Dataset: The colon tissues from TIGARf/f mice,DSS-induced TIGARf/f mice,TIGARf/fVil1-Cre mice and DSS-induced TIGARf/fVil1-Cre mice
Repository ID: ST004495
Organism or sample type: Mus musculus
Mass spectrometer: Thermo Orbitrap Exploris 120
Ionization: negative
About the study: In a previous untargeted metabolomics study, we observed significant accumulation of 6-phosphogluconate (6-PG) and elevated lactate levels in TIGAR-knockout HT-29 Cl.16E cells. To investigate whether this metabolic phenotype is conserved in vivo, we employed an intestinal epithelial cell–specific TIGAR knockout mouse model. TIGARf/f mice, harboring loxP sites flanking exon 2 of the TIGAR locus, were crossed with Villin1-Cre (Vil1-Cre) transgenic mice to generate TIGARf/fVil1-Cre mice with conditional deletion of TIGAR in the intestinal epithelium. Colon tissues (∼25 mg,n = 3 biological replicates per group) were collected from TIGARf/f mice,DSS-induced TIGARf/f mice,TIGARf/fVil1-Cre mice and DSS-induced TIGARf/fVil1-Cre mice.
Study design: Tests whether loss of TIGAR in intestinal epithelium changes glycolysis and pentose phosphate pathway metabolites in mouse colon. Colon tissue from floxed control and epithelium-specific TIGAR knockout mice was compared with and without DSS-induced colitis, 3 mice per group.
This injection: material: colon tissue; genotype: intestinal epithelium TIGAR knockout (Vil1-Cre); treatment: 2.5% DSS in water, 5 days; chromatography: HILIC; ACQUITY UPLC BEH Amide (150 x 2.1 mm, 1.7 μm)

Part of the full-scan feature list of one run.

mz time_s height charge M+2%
219.0510 484 3.1e5 - -
189.0517 484 2.8e5 - -
103.0037 484 2.8e5 - -
71.0139 484 2.5e5 - -
73.0295 484 1.5e5 - -
351.9688 485 3.0e5 - -
487.0102 485 1.8e5 1 -
322.0446 485 1.6e5 1 -
112.0517 485 3.9e5 1 -
314.0135 485 1.5e5 - -
101.0244 485 1.2e6 1 -
85.0043 487 6.4e5 - -
562.0481 487 2.6e5 1 -
146.9660 487 1.2e6 - -
580.0586 487 4.3e5 1 -
629.1348 488 4.8e5 1 7
588.0752 489 8.0e5 1 5
271.0572 489 3.3e5 1 -
289.0678 489 1.6e5 - -
112.9857 490 3.0e5 - -
354.0607 490 3.9e5 1 4
397.1031 490 3.7e5 1 -
362.0502 491 1.7e5 - -
231.1350 495 3.5e5 1 -
112.9857 495 3.1e5 - -
93.0207 495 1.8e5 - -
85.0043 496 6.9e5 - -
89.0244 497 4.1e5 - -
93.0207 497 1.7e5 - -
143.9915 498 2.7e5 - -
78.9591 499 1.2e6 - -
112.0517 500 3.5e5 - -
96.9696 501 5.3e5 - -
112.0517 501 3.3e5 - -
112.9857 501 3.0e5 - -
93.0207 501 1.6e5 - -
140.0119 502 1.3e6 - -
96.9696 502 5.0e5 - -
222.0149 503 1.8e5 - -
96.9696 504 5.0e5 - -
115.0037 504 2.8e5 - -
259.0225 505 3.7e5 1 -
604.0700 505 4.6e5 1 6
112.9857 506 3.1e5 - -
96.9696 507 4.7e5 - -
112.0517 508 3.2e5 - -
115.0037 508 2.2e5 - -
115.0037 509 2.2e5 - -
85.0043 510 7.3e5 - -
112.0517 510 2.9e5 - -
93.0207 510 1.6e5 - -
96.9696 511 4.6e5 - -
112.0517 511 3.0e5 - -
112.9857 512 3.0e5 - -
115.0037 513 2.4e5 - -
402.9945 513 7.3e5 1 3
601.0092 513 5.1e5 1 5
622.9910 513 2.9e5 1 6
426.0217 513 1.9e5 - -
300.0009 513 1.9e5 - -
116.9286 514 3.7e5 - -
112.0517 514 3.1e5 - -
96.9696 514 4.4e5 - -
353.0038 514 4.5e5 1 3
85.0043 515 5.3e5 - -
112.9857 515 3.0e5 - -
93.0207 515 1.8e5 - -
96.9696 517 4.7e5 - -
78.9590 518 1.2e6 - -
96.9696 518 4.9e5 - -
112.9857 518 3.1e5 - -
115.0037 519 2.2e5 - -
652.1712 519 2.2e5 1 10
242.0799 520 5.6e5 - -
85.0043 520 5.5e5 - -
96.9696 521 4.7e5 - -
112.9857 521 3.0e5 - -
96.9696 522 4.5e5 - -
112.9857 524 3.1e5 - -
134.0473 524 2.8e5 - -
78.9590 525 1.0e6 - -
115.0037 525 2.4e5 - -
315.0808 525 1.6e5 - -
96.9696 526 4.7e5 - -
78.9590 526 1.1e6 - -
115.0037 526 3.7e5 - -
101.0244 526 7.1e5 - -
422.0873 526 1.6e5 - -
85.0043 527 8.3e5 - -
219.0510 527 2.5e5 - -
338.0487 527 1.0e6 1 9
794.2104 527 5.0e5 1 16
296.0633 527 4.6e5 2 -
191.0197 527 4.1e5 - -
254.0783 527 3.7e5 1 -
174.9884 527 3.6e5 - -
88.9880 527 3.4e5 - -
816.1928 527 2.5e5 - -
610.1123 527 1.6e5 - -
306.0764 527 8.2e5 1 9
